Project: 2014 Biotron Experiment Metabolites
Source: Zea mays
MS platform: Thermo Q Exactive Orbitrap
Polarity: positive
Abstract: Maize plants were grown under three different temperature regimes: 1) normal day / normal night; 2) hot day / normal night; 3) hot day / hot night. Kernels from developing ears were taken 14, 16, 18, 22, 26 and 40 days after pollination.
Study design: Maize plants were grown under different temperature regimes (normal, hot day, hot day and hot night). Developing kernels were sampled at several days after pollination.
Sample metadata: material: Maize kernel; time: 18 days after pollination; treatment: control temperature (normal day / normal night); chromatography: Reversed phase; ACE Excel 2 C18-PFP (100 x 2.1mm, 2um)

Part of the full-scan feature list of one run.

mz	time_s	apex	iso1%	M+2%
90.5073	870	1.2e5	-	-
964.6064	870	1.1e6	-	-
958.6456	870	1.1e6	-	-
960.6546	870	2.3e5	-	-
132.0355	870	9.5e4	-	-
251.1643	870	8.0e4	-	-
599.5032	871	3.8e5	-	-
338.2775	871	3.6e5	12	-
269.2112	871	2.3e5	18	-
498.7748	871	1.4e5	65	-
463.3035	871	1.3e5	-	-
966.6130	871	1.0e5	-	-
83.0409	872	1.7e5	-	-
458.3477	872	1.0e5	36	-
225.2216	872	2.0e5	-	-
779.5671	872	1.4e5	-	-
110.5221	872	5.8e5	-	-
761.5570	872	1.0e5	-	-
83.0451	872	8.3e4	-	-
83.0808	873	1.7e5	-	-
89.5072	873	4.6e5	-	-
619.5214	875	3.9e5	-	-
90.5073	875	1.1e5	-	-
414.3221	875	9.1e4	-	-
959.6526	876	6.5e5	-	-
277.2162	876	8.2e4	30	-
84.0580	877	2.9e5	-	-
89.5073	877	5.3e5	-	-
419.2765	877	9.9e4	-	-
271.2272	878	1.3e5	27	-
110.5222	878	5.6e5	-	-
353.2684	879	1.5e5	25	-
262.1441	879	1.3e5	-	-
253.2161	879	1.0e5	-	-
277.1800	879	3.2e5	16	-
83.0529	879	1.5e5	-	-
89.5072	880	4.5e5	-	-
90.5073	880	8.3e4	-	-
207.0807	881	3.6e5	14	-
132.0355	881	9.8e4	-	-
90.5073	882	1.0e5	-	-
110.5222	882	5.9e5	-	-
89.5072	882	5.0e5	-	-
319.2238	883	8.1e4	-	-
297.2421	883	1.4e6	21	2
324.2893	883	1.9e5	28	-
365.1363	883	1.6e5	-	-
346.2712	883	1.2e5	28	-
279.2320	884	2.5e5	23	-
89.5073	884	5.2e5	-	-
90.5073	884	1.2e5	-	-
163.0756	884	1.1e5	-	-
298.2740	884	8.2e4	-	-
403.2484	885	1.0e5	32	-
81.5211	886	1.4e5	-	-
447.3138	886	1.2e5	-	-
443.2408	886	1.1e5	-	-
132.0354	886	8.8e4	-	-
90.5072	886	1.1e5	-	-
110.5221	888	5.6e5	-	-
353.2681	888	9.8e4	28	-
429.3185	888	9.5e4	25	-
310.2378	888	2.1e5	19	-
90.5073	889	1.0e5	-	-
424.3637	889	8.3e4	27	-
110.5221	889	5.9e5	-	-
132.0354	890	1.1e5	-	-
89.5073	891	5.3e5	-	-
149.0234	891	4.9e5	9	-
205.0862	891	3.3e5	12	-
313.1437	891	2.0e5	20	-
90.5073	891	1.0e5	-	-
110.5222	891	6.0e5	-	-
296.2590	891	2.7e5	22	-
132.0354	892	1.1e5	-	-
853.5657	893	1.2e5	-	-
575.5042	894	9.0e5	44	-
228.2322	894	1.8e5	19	-
385.2927	894	1.5e5	26	-
402.3580	894	1.0e5	-	-
380.3369	894	1.2e5	30	-
110.5222	894	6.2e5	-	-
89.5073	895	5.5e5	-	-
81.5211	895	1.4e5	-	-
90.5073	895	1.2e5	-	-
271.2272	895	1.7e5	20	-
123.0492	896	9.0e4	-	-
253.2162	896	1.1e5	-	-
89.5073	897	5.7e5	-	-
852.5616	897	2.3e5	-	-
90.5073	897	1.0e5	-	-
336.3107	898	1.7e5	23	-
319.2842	898	1.1e5	24	-
110.5221	899	5.8e5	-	-
835.5340	899	4.5e5	-	-
341.2663	899	2.6e5	17	-
81.5210	899	1.1e5	-	-
336.3264	899	9.0e4	-	-
857.5178	900	3.6e5	-	-
90.5074	900	1.1e5	-	-
83.0814	901	1.7e5	-	-
858.5192	902	1.9e5	-	-
83.0528	902	1.6e5	-	-
81.5210	902	1.1e5	-	-
84.0450	903	1.8e5	-	-
132.0355	903	1.1e5	-	-
83.0768	903	8.0e4	-	-
89.5073	905	5.5e5	-	-
299.2586	905	1.2e5	-	-
81.5210	905	1.0e5	-	-
110.5222	906	6.7e5	-	-
275.2586	906	8.5e4	-	-
254.2482	906	4.1e5	20	-
90.5073	906	1.1e5	-	-
836.5387	906	2.2e5	-	-
524.3715	907	1.7e5	35	-
577.5095	908	8.7e4	-	-
591.4987	908	3.6e5	42	12
209.1904	908	2.8e5	14	-
81.5211	908	1.1e5	-	-
185.0923	908	2.2e5	9	-
89.5072	909	5.8e5	-	-
937.5884	909	2.1e5	58	-
83.0526	911	1.6e5	-	-
932.6314	911	1.5e5	55	-
335.2584	911	1.6e5	-	-
403.2333	911	8.5e4	-	-
89.5072	912	5.6e5	-	-
111.1173	912	2.6e5	10	-
90.5073	912	1.0e5	-	-
199.1694	912	4.5e5	14	-
84.0450	912	1.7e5	-	-
110.5221	912	6.1e5	-	-
81.5211	913	9.0e4	-	-
84.0580	913	3.2e5	-	-
716.5239	914	2.4e5	-	-
132.5315	914	3.6e5	-	-
90.5073	914	1.0e5	-	-
89.5072	915	5.0e5	-	-
110.5191	915	1.2e5	-	-
110.5221	915	6.2e5	-	-
225.6188	915	1.2e5	-	-
337.2736	916	5.3e5	21	-
263.2374	916	3.6e5	20	-
371.1832	916	1.1e5	26	-
132.0354	916	1.1e5	-	-
246.1323	916	1.4e5	-	-
413.2328	917	1.7e5	25	-
391.2511	918	2.1e5	-	-
340.2840	918	8.5e4	-	-
83.0810	918	1.7e5	-	-
90.5073	919	1.2e5	-	-
717.5258	919	1.1e5	27	-
89.5072	919	5.2e5	-	-
758.5713	920	2.3e5	-	-
339.2890	920	1.6e5	-	-
110.5221	920	5.9e5	-	-
89.5072	921	5.3e5	-	-
223.2058	922	3.8e5	17	-
83.0528	922	1.6e5	-	-
110.5221	923	6.0e5	-	-
280.2638	923	9.1e5	20	-
421.2658	924	1.3e5	-	-
407.2795	924	8.2e4	30	-
110.5221	925	5.7e5	-	-
132.0355	925	1.0e5	-	-
89.5073	925	5.2e5	-	-
90.5073	925	1.2e5	-	-
429.2616	925	9.2e4	-	-
110.5222	926	5.9e5	-	-
246.1323	926	1.2e5	27	-
355.2841	926	5.6e5	21	3
83.0527	927	1.8e5	-	-
101.0605	927	8.3e4	-	-
225.6188	927	8.5e4	32	-
110.5221	928	5.7e5	-	-
90.5073	928	1.1e5	-	-
475.3451	928	1.7e5	-	-
111.0921	929	3.2e5	-	-
497.3269	929	1.5e5	-	-
83.0809	929	1.8e5	-	-
130.5337	931	2.8e5	-	-
89.5072	931	5.2e5	-	-
132.0354	931	1.0e5	-	-
83.0693	932	2.4e5	-	-
84.0450	932	1.6e5	-	-
101.0827	932	8.2e4	-	-
89.5072	932	5.2e5	-	-
83.0408	932	1.9e5	-	-
785.5821	932	9.3e4	-	-
83.0811	933	1.8e5	-	-
182.9852	934	6.2e5	-	-
569.4343	935	9.1e4	-	-
110.5221	936	5.8e5	-	-
420.7639	936	2.2e5	-	-
374.3024	936	1.0e5	28	-
352.3205	937	2.0e5	26	-
279.2319	937	1.3e5	18	-
90.5073	937	1.1e5	-	-
131.5339	937	9.4e5	-	-
784.5762	938	3.9e5	-	-
89.5072	938	5.2e5	-	-
83.0408	938	1.8e5	-	-
83.0530	939	1.8e5	-	-
83.0810	940	1.8e5	-	-
83.0804	940	1.2e5	-	-
89.5072	940	4.7e5	-	-
759.5726	940	1.2e5	-	-
83.0416	941	1.5e5	-	-
90.5073	941	9.5e4	-	-
89.5072	942	4.5e5	-	-
83.0814	942	1.8e5	-	-
89.5072	943	4.8e5	-	-
407.1826	944	1.0e5	-	-
98.9848	945	1.3e5	-	-
132.0354	946	1.1e5	-	-
89.5072	947	4.8e5	-	-
84.0450	947	1.6e5	-	-
83.0772	948	8.3e4	-	-
89.5072	949	4.8e5	-	-
89.5072	951	4.4e5	-	-
83.0533	951	1.5e5	-	-
83.0809	951	1.7e5	-	-
83.0447	951	9.3e4	-	-
554.1758	952	1.3e5	49	-
90.5073	952	1.0e5	-	-
89.5072	953	4.9e5	-	-
84.0450	953	1.6e5	-	-
442.4077	953	1.3e5	-	-
110.5221	954	5.5e5	-	-
90.5073	954	1.1e5	-	-
101.0605	954	8.6e4	-	-
98.9846	955	1.1e5	-	-
219.1746	955	1.3e5	-	-
411.3253	956	1.1e5	-	-
132.0354	956	1.0e5	-	-
235.2057	957	2.5e5	-	-
98.9847	957	1.2e5	-	-
801.5486	957	1.3e5	-	-
102.0343	958	5.9e5	-	-
110.5221	959	5.0e5	-	-
427.2458	959	1.9e5	23	-
422.2905	959	1.1e5	33	-
127.1121	959	1.1e5	-	-
98.9848	960	1.2e5	-	-
405.2643	960	9.2e4	31	-
110.5221	961	5.0e5	-	-
90.5073	961	9.4e4	-	-
337.2735	961	1.0e5	27	-
102.0344	963	6.0e5	-	-
83.0529	963	1.7e5	-	-
961.5874	964	1.3e5	-	-
83.0697	964	1.2e5	-	-
797.5928	964	1.0e5	-	-
537.1661	964	8.5e4	-	-
83.0404	965	1.3e5	-	-
89.5072	965	3.9e5	-	-
83.0811	965	1.8e5	-	-
962.5922	965	8.0e4	-	-
615.4982	966	2.2e5	45	-
956.6316	966	8.4e4	-	-
536.1666	967	1.8e5	-	-
89.5072	968	4.0e5	-	-
84.0580	968	3.0e5	-	-
132.0354	968	9.6e4	-	-
357.2998	968	9.6e4	23	-
90.5073	968	8.9e4	-	-
327.3260	968	8.1e4	-	-
98.5126	969	4.3e5	-	-
90.5073	970	1.0e5	-	-
86.0971	970	8.6e4	-	-
89.5072	971	3.8e5	-	-
83.0809	971	1.8e5	-	-
138.1028	971	1.2e5	-	-
143.0818	973	3.0e5	-	-
90.5073	973	9.0e4	-	-
83.0528	974	1.7e5	-	-
83.0403	974	1.1e5	-	-
90.5073	974	8.4e4	-	-
101.0604	974	8.2e4	-	-
315.2529	976	3.5e5	21	-
654.3320	976	1.2e5	31	-
256.2634	977	9.2e5	17	-
637.3050	977	1.6e5	47	6
430.3897	977	8.5e4	-	-
90.5072	978	8.8e4	-	-
102.0344	979	6.1e5	-	-
89.5072	979	3.9e5	-	-
427.2459	980	8.9e4	33	-
90.5073	980	1.0e5	-	-
127.1121	981	1.3e5	-	-
84.0450	981	1.7e5	-	-
84.0580	983	3.0e5	-	-
435.2325	983	7.2e5	-	-
806.5599	984	9.0e4	38	-
804.5506	985	4.8e5	-	-
83.0808	985	1.8e5	-	-
281.2477	985	1.7e5	-	-
98.9848	985	1.2e5	-	-
836.6153	985	9.9e4	-	-
805.5568	986	2.6e5	-	-
90.5073	986	8.6e4	-	-
89.5072	987	3.6e5	-	-
83.0410	988	2.0e5	-	-
452.2400	988	2.9e5	-	-
436.2266	988	8.5e4	-	-
89.5072	989	3.5e5	-	-
83.0529	989	1.8e5	-	-
101.0606	989	8.1e4	-	-
84.0450	989	1.5e5	-	-
90.5073	990	9.0e4	-	-
84.0450	990	1.4e5	-	-
101.0688	990	1.1e5	-	-
89.5072	994	3.4e5	-	-
84.0580	994	3.2e5	-	-
132.0354	994	9.1e4	-	-
84.0450	995	1.5e5	-	-
86.0971	995	9.0e4	-	-
98.9848	995	1.2e5	-	-
83.0407	996	1.9e5	-	-
83.0813	996	2.0e5	-	-
743.5871	997	3.0e5	-	-
83.0453	997	9.0e4	-	-
110.0718	997	3.0e5	-	-
86.0972	997	9.9e4	-	-
110.5222	998	4.6e5	-	-
89.5072	998	3.4e5	-	-
83.0530	998	2.5e5	-	-
102.0344	998	5.8e5	-	-
84.0580	999	3.4e5	-	-
764.5661	999	2.7e5	44	30
83.0409	999	2.1e5	-	-
132.0355	999	9.5e4	-	-
98.5126	999	3.4e5	-	-
724.5719	999	1.1e5	-	-
742.5834	1000	5.9e5	-	-
102.0344	1000	5.6e5	-	-
89.5072	1000	3.5e5	-	-
83.0819	1000	8.3e4	-	-
131.5338	1000	7.1e5	-	-
83.0812	1000	2.0e5	-	-
84.0450	1001	1.7e5	-	-
83.0769	1001	9.4e4	-	-
86.0971	1001	8.8e4	-	-
789.6138	1002	4.0e5	-	-
83.0408	1002	2.2e5	-	-
815.6371	1002	1.3e5	-	-
745.5944	1003	1.3e5	-	-
102.0344	1003	5.4e5	-	-
89.5071	1004	3.6e5	-	-
760.5863	1004	4.6e5	-	-
744.5901	1004	2.8e5	-	-
876.5689	1004	1.4e5	-	-
734.5683	1004	8.9e4	-	-
101.0453	1004	8.5e4	-	-
83.0808	1006	2.7e5	-	-
84.0450	1006	1.8e5	13	-
877.5720	1006	9.3e4	-	-
166.1088	1007	9.3e4	-	-
102.0344	1007	5.7e5	-	-
89.5072	1007	3.4e5	-	-
84.0580	1008	4.4e5	-	-
82.0273	1008	1.1e5	-	-
224.0116	1009	1.1e5	-	-
813.6847	1009	9.4e4	-	-
123.0920	1009	3.6e5	-	-
122.5475	1009	4.0e5	-	-
89.5072	1009	3.1e5	-	-
83.0815	1010	2.9e5	-	-
83.0418	1010	2.1e5	-	-
248.1702	1010	9.3e4	-	-
291.1956	1010	8.8e4	-	-
179.0703	1010	8.4e4	-	-
98.9848	1011	1.1e5	-	-
100.1127	1011	9.0e4	-	-
130.5335	1012	3.0e5	-	-
812.6177	1012	2.5e5	-	-
137.1076	1012	1.3e5	-	-
112.1126	1012	1.1e5	-	-
790.6193	1012	8.8e4	-	-
102.0344	1012	4.8e5	-	-
106.0399	1012	1.0e5	-	-
94.0657	1013	1.5e5	-	-
742.5303	1013	8.5e5	19	-
762.5048	1013	7.2e5	48	12
84.0580	1013	4.9e5	-	-
83.0813	1013	2.8e5	-	-
772.5841	1013	1.2e5	-	-
784.4885	1013	9.3e4	56	-
111.5195	1013	8.2e4	-	-
83.0411	1014	3.0e5	-	-
83.0525	1014	2.7e5	-	-
102.0344	1014	5.3e5	-	-
89.5071	1014	2.8e5	-	-
86.0971	1014	9.5e4	-	-
397.7241	1014	1.3e5	51	-
746.6067	1015	1.5e5	-	-
490.3638	1015	1.1e5	-	-
814.6334	1015	2.7e5	-	-
111.0670	1016	8.5e4	-	-
